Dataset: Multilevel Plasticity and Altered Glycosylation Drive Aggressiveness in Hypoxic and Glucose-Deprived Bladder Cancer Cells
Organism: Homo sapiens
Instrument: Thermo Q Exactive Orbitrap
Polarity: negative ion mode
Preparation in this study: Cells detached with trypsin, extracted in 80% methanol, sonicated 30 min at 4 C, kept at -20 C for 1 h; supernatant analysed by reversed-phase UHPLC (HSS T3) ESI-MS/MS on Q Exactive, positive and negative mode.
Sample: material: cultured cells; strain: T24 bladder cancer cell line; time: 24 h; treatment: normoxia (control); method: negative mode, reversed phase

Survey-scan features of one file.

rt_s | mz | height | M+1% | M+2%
611 | 218.104 | 6.9e4 | - | -
611 | 159.939 | 6.2e4 | - | -
611 | 103.003 | 5.0e4 | - | -
611 | 293.137 | 4.8e4 | - | -
612 | 338.196 | 3.5e5 | 16 | -
612 | 321.206 | 2.8e5 | 21 | -
612 | 360.240 | 2.0e5 | - | -
612 | 230.140 | 1.9e5 | - | -
612 | 133.013 | 9.1e4 | - | -
612 | 134.937 | 7.1e4 | - | -
612 | 134.853 | 7.1e4 | - | -
612 | 333.221 | 6.4e4 | - | -
612 | 113.017 | 5.0e4 | - | -
612 | 183.056 | 4.9e4 | - | -
612 | 203.056 | 4.5e4 | - | -
614 | 182.997 | 8.1e4 | - | -
615 | 375.277 | 4.6e5 | - | -
615 | 365.248 | 1.5e5 | - | -
616 | 134.889 | 9.3e4 | - | -
616 | 183.000 | 4.2e4 | - | -
618 | 128.996 | 2.0e5 | - | -
618 | 182.923 | 5.3e4 | - | -
618 | 285.009 | 4.6e4 | - | -
619 | 590.350 | 1.1e5 | - | -
619 | 112.998 | 8.7e4 | - | -
619 | 182.982 | 8.1e4 | - | -
619 | 255.010 | 5.1e4 | - | -
620 | 273.021 | 1.0e5 | - | -
620 | 113.016 | 6.7e4 | - | -
620 | 172.002 | 5.5e4 | - | -
622 | 628.366 | 1.4e5 | - | -
622 | 366.986 | 1.1e5 | - | -
622 | 267.234 | 6.2e4 | - | -
622 | 136.900 | 5.3e4 | - | -
623 | 125.899 | 4.4e4 | - | -
625 | 134.937 | 6.2e4 | - | -
626 | 501.946 | 5.8e4 | - | -
627 | 172.039 | 6.1e5 | 4 | 32
627 | 365.248 | 5.7e5 | - | -
627 | 257.998 | 3.2e5 | - | -
